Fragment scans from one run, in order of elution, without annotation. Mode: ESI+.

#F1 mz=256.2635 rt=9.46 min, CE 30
[
58.073/170,
150.148/167,
256.262/999
]

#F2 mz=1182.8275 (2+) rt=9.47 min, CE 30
[
184.074/999,
730.710/252,
1166.098/290,
1210.451/276
]

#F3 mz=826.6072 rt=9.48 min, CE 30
[
184.073/999,
192.101/78,
239.010/72,
340.299/66,
369.781/67,
504.349/114,
524.314/141
]

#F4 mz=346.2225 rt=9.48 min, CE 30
[
52.376/791,
65.121/906,
76.299/904,
94.930/999,
174.463/912
]

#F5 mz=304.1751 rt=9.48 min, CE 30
[
80.758/932,
111.252/895,
117.312/999
]

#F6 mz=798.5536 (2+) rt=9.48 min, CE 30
[
181.123/99,
184.073/999,
415.399/107,
485.799/111,
601.177/126,
607.466/114,
645.478/109,
716.756/102,
926.318/115
]

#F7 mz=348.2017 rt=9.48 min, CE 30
[
57.499/889,
167.104/999
]

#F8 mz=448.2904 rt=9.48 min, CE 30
[
77.011/946,
94.110/995,
102.077/979,
168.950/999
]

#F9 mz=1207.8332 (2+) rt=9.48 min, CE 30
[
184.073/999,
645.482/167,
646.489/99,
828.561/106,
829.561/119,
918.470/85
]

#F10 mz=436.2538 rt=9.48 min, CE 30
[
81.483/758,
403.599/999,
420.290/822
]

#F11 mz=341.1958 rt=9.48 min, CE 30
[
68.670/825,
69.276/999,
82.280/962,
91.545/863,
93.417/922
]

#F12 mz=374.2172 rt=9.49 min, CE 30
[
50.965/920,
113.985/999,
192.227/844,
361.903/973
]

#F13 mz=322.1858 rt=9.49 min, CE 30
[
52.812/780,
84.440/999,
102.189/827
]

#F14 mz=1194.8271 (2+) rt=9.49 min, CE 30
[
184.074/999,
285.412/263,
286.717/291,
453.116/322,
776.684/281,
829.337/281,
1177.268/331,
1247.517/301
]

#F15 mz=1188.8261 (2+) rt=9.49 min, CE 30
[
275.217/803,
444.489/655,
656.388/999,
2049.939/916
]

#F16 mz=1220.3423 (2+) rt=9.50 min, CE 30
[
184.073/999,
185.076/54,
504.347/49,
524.317/131,
645.484/240,
646.486/144,
647.502/54,
769.479/140,
770.489/74,
806.570/109,
807.579/80,
828.550/181,
829.552/180
]

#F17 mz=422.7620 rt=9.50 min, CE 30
[
52.686/768,
73.910/670,
110.602/811,
114.787/712,
161.010/657,
230.449/643,
341.180/999
]

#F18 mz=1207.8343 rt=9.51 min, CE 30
[
156.060/133,
184.074/999,
350.433/198,
403.906/152
]

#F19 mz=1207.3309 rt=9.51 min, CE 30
[
184.073/999,
524.323/177,
1160.737/172
]

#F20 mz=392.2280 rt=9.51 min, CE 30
[
61.058/121,
71.085/253,
81.113/100,
149.023/999,
150.027/253,
202.085/128,
231.814/124
]

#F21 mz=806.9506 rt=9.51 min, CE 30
[
184.073/999
]

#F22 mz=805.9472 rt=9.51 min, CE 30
[
184.073/999
]

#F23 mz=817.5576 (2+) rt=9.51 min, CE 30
[
184.073/999,
185.077/67
]

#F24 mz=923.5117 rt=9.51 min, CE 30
[
184.073/999,
184.093/55,
229.068/49,
300.014/99,
301.012/49,
504.346/60,
524.317/96,
806.567/104
]

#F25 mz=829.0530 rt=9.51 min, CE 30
[
146.982/711,
339.289/67,
487.222/47,
623.505/92,
645.485/999,
646.489/480,
769.477/258,
770.481/137
]

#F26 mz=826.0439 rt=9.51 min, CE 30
[
168.089/143,
184.073/999,
242.146/190,
360.128/187,
448.045/175,
504.345/520,
505.346/204,
524.316/701
]

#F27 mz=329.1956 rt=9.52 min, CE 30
[
61.172/809,
106.756/999,
191.462/805
]

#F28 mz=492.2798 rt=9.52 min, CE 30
[
80.155/926,
95.476/999,
102.342/890,
120.068/914,
125.820/816,
296.918/777
]

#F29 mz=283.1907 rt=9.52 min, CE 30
[
52.642/812,
63.051/952,
66.687/825,
81.091/999,
134.189/856
]

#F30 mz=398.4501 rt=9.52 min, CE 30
[
55.093/852,
57.144/852,
73.559/941,
80.544/930,
84.954/869,
92.543/940,
98.085/999,
113.234/826,
225.690/845
]

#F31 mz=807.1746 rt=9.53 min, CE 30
[
184.073/999,
185.077/45
]

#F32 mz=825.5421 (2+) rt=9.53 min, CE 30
[
184.074/262,
236.016/224,
504.347/999,
524.314/996,
525.318/294,
1043.069/294
]

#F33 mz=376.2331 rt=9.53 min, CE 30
[
51.249/788,
53.906/884,
71.732/999,
110.492/814,
123.646/813,
326.787/916
]

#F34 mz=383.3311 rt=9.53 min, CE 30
[
54.702/280,
75.803/265,
90.966/310,
91.522/290,
216.581/285,
334.110/293,
383.331/999
]

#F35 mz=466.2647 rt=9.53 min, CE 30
[
67.354/856,
75.889/772,
189.533/999,
275.857/937,
291.714/936
]

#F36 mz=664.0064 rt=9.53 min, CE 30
[
110.218/498,
158.664/538,
196.425/443,
251.039/494,
495.266/999
]

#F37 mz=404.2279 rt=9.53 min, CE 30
[
51.995/999,
80.036/990
]

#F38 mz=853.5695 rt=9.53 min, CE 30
[
151.103/836,
151.825/999,
175.792/812,
211.220/855,
391.848/854,
719.364/951,
827.264/995
]

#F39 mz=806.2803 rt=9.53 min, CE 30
[
184.073/999
]

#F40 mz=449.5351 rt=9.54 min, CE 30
[
56.024/904,
73.097/998,
86.014/929,
99.011/907,
149.034/999
]

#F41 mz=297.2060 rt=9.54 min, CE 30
[
52.226/886,
73.736/798,
101.044/918,
120.766/838,
174.718/809,
208.485/999,
244.071/890
]

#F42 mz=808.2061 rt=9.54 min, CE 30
[
184.073/999,
185.077/152
]

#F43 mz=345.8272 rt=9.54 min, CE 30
[
52.964/951,
61.901/907,
72.859/902,
95.086/999,
108.373/861,
127.579/839,
129.350/930,
233.542/882
]

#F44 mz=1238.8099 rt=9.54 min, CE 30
[
139.966/113,
159.101/117,
184.073/999,
198.089/197,
209.150/113,
281.940/109,
504.345/422,
505.348/166,
524.316/544,
525.319/201,
706.215/124,
914.301/127
]

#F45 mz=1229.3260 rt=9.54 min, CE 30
[
184.073/221,
198.090/239,
242.830/216,
504.348/777,
524.321/999,
525.316/313,
644.967/210,
673.028/216,
844.520/460,
967.049/245,
1126.774/248
]

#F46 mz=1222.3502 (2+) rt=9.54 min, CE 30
[
184.073/999,
185.076/106,
211.785/64,
255.261/75,
264.128/66,
507.494/69,
524.313/117,
645.480/143,
646.495/103,
770.483/75,
771.485/70,
807.577/79,
828.563/108,
829.552/164,
1725.849/66
]

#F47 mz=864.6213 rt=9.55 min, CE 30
[
184.073/999,
806.566/48
]

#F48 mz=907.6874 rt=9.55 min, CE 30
[
98.908/286,
168.927/261,
184.074/999,
196.111/301,
447.850/283,
476.891/283,
804.097/298
]

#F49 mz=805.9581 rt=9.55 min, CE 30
[
184.073/999
]

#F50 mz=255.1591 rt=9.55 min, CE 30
[
57.393/984,
161.894/999
]

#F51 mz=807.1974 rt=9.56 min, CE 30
[
184.073/999,
185.076/42
]

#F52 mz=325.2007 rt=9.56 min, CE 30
[
75.824/891,
247.239/999
]

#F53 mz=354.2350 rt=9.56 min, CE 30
[
57.890/999,
315.643/936
]

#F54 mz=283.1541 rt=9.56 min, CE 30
[
109.103/839,
192.189/857,
214.836/999,
276.905/938
]

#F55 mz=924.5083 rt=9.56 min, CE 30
[
184.073/999,
185.077/46,
301.013/47,
524.318/54,
806.564/42
]

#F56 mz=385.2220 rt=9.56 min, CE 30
[
52.857/773,
89.588/888,
105.623/873,
109.064/999,
109.447/943,
166.173/877
]

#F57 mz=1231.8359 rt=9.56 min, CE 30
[
146.981/353,
205.245/75,
291.213/77,
622.325/77,
645.484/999,
646.486/413,
754.269/76,
769.487/328,
770.478/162,
828.547/379,
829.563/99,
1042.724/73
]

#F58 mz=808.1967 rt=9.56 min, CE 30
[
184.073/999,
185.077/145
]

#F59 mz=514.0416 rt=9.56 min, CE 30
[
60.027/940,
106.580/936,
131.387/992,
297.471/999
]

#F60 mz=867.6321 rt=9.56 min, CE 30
[
184.073/999,
267.328/304,
378.156/293,
726.794/326
]

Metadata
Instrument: Thermo Orbitrap ID-X Tribrid
Run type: pooled QC
Method: positive mode lipidomics, C18
Sample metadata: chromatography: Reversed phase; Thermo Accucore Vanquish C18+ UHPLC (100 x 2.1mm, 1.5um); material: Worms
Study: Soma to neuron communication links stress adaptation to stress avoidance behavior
